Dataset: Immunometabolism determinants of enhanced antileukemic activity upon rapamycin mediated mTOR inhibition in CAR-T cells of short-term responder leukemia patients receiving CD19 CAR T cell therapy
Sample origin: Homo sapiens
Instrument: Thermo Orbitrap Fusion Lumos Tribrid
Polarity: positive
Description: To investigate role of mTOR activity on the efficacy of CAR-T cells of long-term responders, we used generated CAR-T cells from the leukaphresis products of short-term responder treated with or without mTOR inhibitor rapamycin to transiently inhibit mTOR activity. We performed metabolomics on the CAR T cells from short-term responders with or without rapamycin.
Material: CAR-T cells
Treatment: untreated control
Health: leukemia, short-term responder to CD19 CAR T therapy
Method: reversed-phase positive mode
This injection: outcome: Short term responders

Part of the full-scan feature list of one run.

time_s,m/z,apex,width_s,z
787,513.267,6.1e5,74,-
787,495.257,4.6e5,120,-
787,241.180,4.1e5,42,-
787,321.205,3.8e5,41,-
787,308.192,3.6e5,35,-
787,217.122,3.4e5,5,-
787,149.023,1.1e6,4,-
787,285.206,1.0e6,21,-
787,177.055,6.9e5,5,-
787,449.149,5.8e5,13,-
787,223.096,4.9e5,4,-
787,113.017,3.0e5,7,-
787,543.278,2.9e5,9,-
788,263.164,1.1e6,5,-
788,277.179,7.1e5,18,-
788,571.309,4.1e5,52,-
789,490.265,2.9e5,7,-
789,479.225,2.9e5,13,-
789,386.253,2.8e5,7,-
789,323.221,3.8e5,25,-
789,391.209,3.3e5,8,-
789,444.228,2.9e5,28,-
789,199.097,2.9e5,25,-
790,242.212,9.8e5,7,-
790,363.216,4.4e5,33,-
790,341.232,3.8e5,7,-
790,243.123,3.1e5,31,-
790,449.252,2.7e5,20,-
790,557.293,6.6e5,101,-
790,556.405,3.7e5,5,-
790,313.201,3.2e5,37,-
790,229.144,3.0e5,7,-
790,393.189,3.0e5,38,-
790,374.254,2.9e5,32,-
791,272.258,3.9e5,4,-
791,573.325,3.1e5,8,-
792,221.190,3.5e5,9,-
793,177.091,3.3e5,37,-
794,449.349,6.0e5,4,-
794,111.522,3.8e5,36,-
794,571.272,3.5e5,37,-
794,404.228,3.1e5,20,-
794,462.306,2.8e5,10,-
794,484.259,2.7e5,9,-
794,437.193,8.2e5,4,-
794,432.238,4.6e5,4,-
794,414.216,3.3e5,3,-
794,585.289,3.0e5,9,-
795,333.167,1.0e6,5,-
795,255.122,1.0e6,6,-
795,237.112,6.6e5,6,-
795,337.201,4.6e5,125,-
795,219.174,4.3e5,12,-
795,191.179,4.2e5,5,-
795,272.222,3.3e5,7,-
795,537.267,2.9e5,16,-
795,509.273,2.8e5,19,-
795,331.002,8.6e5,5,-
795,276.193,7.9e5,4,-
795,171.138,7.6e5,5,-
795,335.184,4.7e5,95,-
795,397.258,4.5e5,4,-
795,485.236,4.4e5,34,-
795,300.253,3.7e5,8,-
795,489.230,3.2e5,35,-
795,537.305,2.9e5,15,-
796,267.122,1.2e6,5,-
796,285.132,7.4e5,6,-
796,414.285,4.1e5,4,-
797,297.133,8.3e5,23,-
797,573.288,5.0e5,112,-
797,251.000,2.9e5,4,-
797,269.211,1.3e6,7,1
797,279.195,4.9e5,118,-
797,555.277,4.7e5,81,-
797,613.319,4.2e5,79,-
797,526.287,3.5e5,9,-
797,365.157,3.2e5,115,-
797,419.243,2.9e5,6,-
797,271.172,2.8e5,6,-
797,377.232,2.8e5,13,-
798,539.283,5.1e5,95,-
798,216.138,4.0e5,2,-
798,531.241,3.0e5,5,-
798,402.285,2.7e5,9,-
798,387.237,2.7e5,17,-
798,431.206,3.5e5,5,-
798,467.225,3.4e5,104,-
798,113.017,3.3e5,9,-
798,469.278,3.2e5,28,-
798,471.258,3.2e5,50,-
798,344.207,3.1e5,6,-
798,378.249,3.0e5,6,-
798,244.154,2.9e5,12,-
799,453.188,4.4e5,7,-
799,474.270,2.9e5,11,-
799,527.284,2.8e5,18,-
800,479.262,3.6e5,65,-
800,422.275,2.8e5,14,-
800,488.286,2.7e5,6,-
800,379.211,3.7e5,102,-
800,388.269,3.3e5,8,-
800,376.197,3.1e5,7,-
800,183.138,3.0e5,16,-
800,627.335,3.0e5,15,-
801,616.463,1.0e6,6,1
801,417.210,3.4e5,69,-
801,181.159,2.8e5,7,-
801,281.211,6.4e5,15,-
801,300.217,4.2e5,4,-
801,305.173,3.9e5,7,-
801,346.259,3.2e5,7,-
801,589.283,3.0e5,20,-
801,525.267,2.8e5,86,-
801,320.171,2.8e5,7,-
802,283.190,1.7e6,6,1
802,452.249,8.8e5,10,-
802,448.165,7.6e5,4,-
802,457.204,4.6e5,33,-
802,510.291,4.0e5,60,-
802,544.340,2.8e5,6,-
803,328.248,4.7e5,17,-
803,515.246,5.4e5,145,-
803,500.255,2.8e5,6,-
803,463.269,2.7e5,10,-
804,111.522,4.3e5,8,-
804,137.060,3.2e5,44,-
805,292.176,3.2e5,30,-
805,527.246,2.9e5,12,-
805,402.358,5.3e5,4,-
805,221.190,3.3e5,6,-
806,337.235,1.1e6,7,-
806,407.242,4.6e5,76,-
806,571.309,3.5e5,30,-
806,587.304,3.2e5,29,-
806,426.218,2.9e5,4,-
806,330.191,2.8e5,12,-
807,453.168,1.4e6,4,-
807,397.200,5.5e5,4,-
807,295.116,5.0e5,19,-
807,300.181,3.3e5,14,-
807,629.314,3.3e5,28,-
807,393.189,3.2e5,9,-
807,403.232,3.1e5,29,-
807,627.335,3.0e5,13,-
807,263.201,2.7e5,9,-
807,846.442,2.7e5,2,-
808,135.080,1.1e6,8,-
808,531.277,4.1e5,83,-
808,284.331,4.3e5,3,-
808,339.216,4.0e5,88,-
808,451.268,3.9e5,70,-
808,474.269,3.8e5,4,-
808,388.233,3.6e5,104,-
808,382.244,3.2e5,42,-
808,364.197,3.2e5,26,-
808,195.993,2.8e5,23,-
808,705.581,2.8e5,15,-
809,295.190,1.3e6,11,1
809,451.231,3.9e5,31,-
809,279.121,3.4e5,21,-
809,411.273,3.2e5,2,-
809,330.264,6.3e5,25,-
809,459.257,3.9e5,108,-
809,489.230,3.4e5,19,-
809,475.215,3.1e5,21,-
809,107.086,3.0e5,80,-
809,336.223,2.7e5,4,-
810,293.211,5.5e5,71,-
810,233.154,3.0e5,24,-
810,474.306,2.9e5,15,-
810,225.185,2.9e5,12,-
811,372.347,4.9e5,4,-
811,465.246,4.6e5,112,-
811,186.185,2.7e5,3,-
811,671.361,2.7e5,18,-
811,313.237,1.5e6,7,1
811,191.143,7.8e5,5,-
811,267.232,7.7e5,10,-
811,256.227,5.3e5,6,-
811,231.211,4.8e5,5,-
811,249.221,4.6e5,4,-
811,343.211,3.5e5,13,-
811,101.509,3.4e5,10,-
811,392.264,3.0e5,14,-
811,511.289,2.9e5,68,-
811,213.185,2.8e5,13,-
812,251.164,1.1e6,6,-
813,615.335,4.3e5,80,-
813,310.201,4.1e5,3,-
813,307.226,4.0e5,31,-
813,371.101,3.3e5,8,-
813,446.275,3.3e5,65,-
813,475.251,3.1e5,8,-
813,702.562,3.0e5,7,-
814,534.255,4.1e5,4,-
814,243.195,3.7e5,45,-
814,271.190,3.2e5,6,-
814,404.228,2.8e5,7,-
814,328.248,2.7e5,10,-
